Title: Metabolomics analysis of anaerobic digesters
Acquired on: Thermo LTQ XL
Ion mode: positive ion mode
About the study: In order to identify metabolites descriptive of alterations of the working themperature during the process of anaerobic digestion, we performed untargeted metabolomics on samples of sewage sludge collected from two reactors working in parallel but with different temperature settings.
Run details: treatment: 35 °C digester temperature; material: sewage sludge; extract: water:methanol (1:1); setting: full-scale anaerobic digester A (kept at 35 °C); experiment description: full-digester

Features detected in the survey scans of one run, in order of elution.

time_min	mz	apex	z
11.38	495.087	2.6e4	-
11.38	535.085	2.6e4	-
11.38	285.975	2.4e4	-
11.38	289.112	2.1e4	-
11.38	308.252	1.7e4	-
11.38	93.809	1.6e4	-
11.39	262.981	1.1e5	-
11.39	615.183	5.1e4	-
11.39	453.082	4.2e4	2
11.39	658.092	3.7e4	-
11.39	508.989	2.7e4	-
11.41	60.044	2.9e5	-
11.41	331.081	8.5e4	-
11.41	165.113	6.3e4	-
11.41	104.988	5.6e4	-
11.41	586.683	1.8e4	-
11.42	219.017	1.9e4	-
11.42	269.099	1.8e4	-
11.42	121.974	1.5e4	-
11.44	483.622	6.8e4	-
11.45	452.635	8.2e4	-
11.45	443.628	3.7e4	2
11.45	347.054	1.3e4	-
11.47	366.975	8.8e4	-
11.47	406.072	4.7e4	-
11.47	451.616	2.5e4	-
11.47	330.063	2.5e4	-
11.47	580.257	2.1e4	-
11.47	96.921	2.0e4	-
11.47	164.947	1.8e4	-
11.48	308.103	6.8e4	-
11.48	596.200	1.8e4	-
11.48	124.086	1.6e4	-
11.48	99.091	1.5e4	-
11.49	484.124	3.1e4	-
11.49	491.608	2.1e4	-
11.49	679.175	1.4e4	-
11.51	310.099	4.6e4	-
11.51	451.646	4.5e4	2
11.51	268.097	4.1e4	-
11.51	286.106	3.7e4	-
11.51	610.177	3.4e4	-
11.51	286.970	2.3e4	-
11.51	164.106	2.0e4	-
11.51	277.062	1.2e4	-
11.52	64.015	9.2e4	-
11.52	64.015	7.9e4	-
11.52	82.026	4.2e4	-
11.52	428.055	4.1e4	-
11.52	448.980	3.1e4	-
11.54	325.073	8.0e4	-
11.54	594.204	7.8e4	-
11.54	80.948	7.7e4	-
11.54	308.078	2.7e4	-
11.54	186.987	1.5e4	-
11.54	444.627	1.5e4	-
11.55	148.060	1.6e4	-
11.55	330.067	1.2e4	-
11.57	460.622	2.1e4	-
11.57	146.094	1.2e4	-
11.58	74.096	2.2e5	-
11.58	96.921	3.5e4	-
11.58	311.095	3.3e4	-
11.58	286.100	1.8e4	-
11.58	216.063	1.6e4	-
11.60	204.967	3.0e4	-
11.60	594.169	1.9e4	-
11.60	414.078	1.7e4	-
11.60	73.707	1.3e4	-
11.61	81.987	3.2e4	-
11.61	308.109	2.0e4	-
11.61	286.125	1.9e4	-
11.63	284.972	3.3e5	-
11.63	510.057	3.3e4	-
11.63	64.018	2.0e4	-
11.63	238.045	1.7e4	-
11.63	530.980	1.6e4	-
11.63	382.027	1.5e4	-
11.63	368.051	1.4e4	-
11.64	82.026	4.4e4	-
11.64	448.978	3.7e4	-
11.64	194.725	2.0e4	-
11.64	320.094	1.3e4	-
11.64	586.681	1.2e4	-
11.65	388.036	1.4e4	-
11.67	222.152	2.3e4	-
11.67	324.075	2.3e4	-
11.67	203.972	2.0e4	-
11.70	326.066	7.2e4	-
11.70	114.091	2.3e4	-
11.70	286.130	1.7e4	-
11.70	62.981	1.1e4	-
11.71	346.051	1.1e5	-
11.71	308.090	7.7e4	-
11.71	286.106	4.2e4	-
11.71	360.958	2.2e4	-
11.71	289.113	2.0e4	-
11.73	260.928	2.6e4	-
11.73	131.162	1.9e4	-
11.74	406.072	5.4e4	-
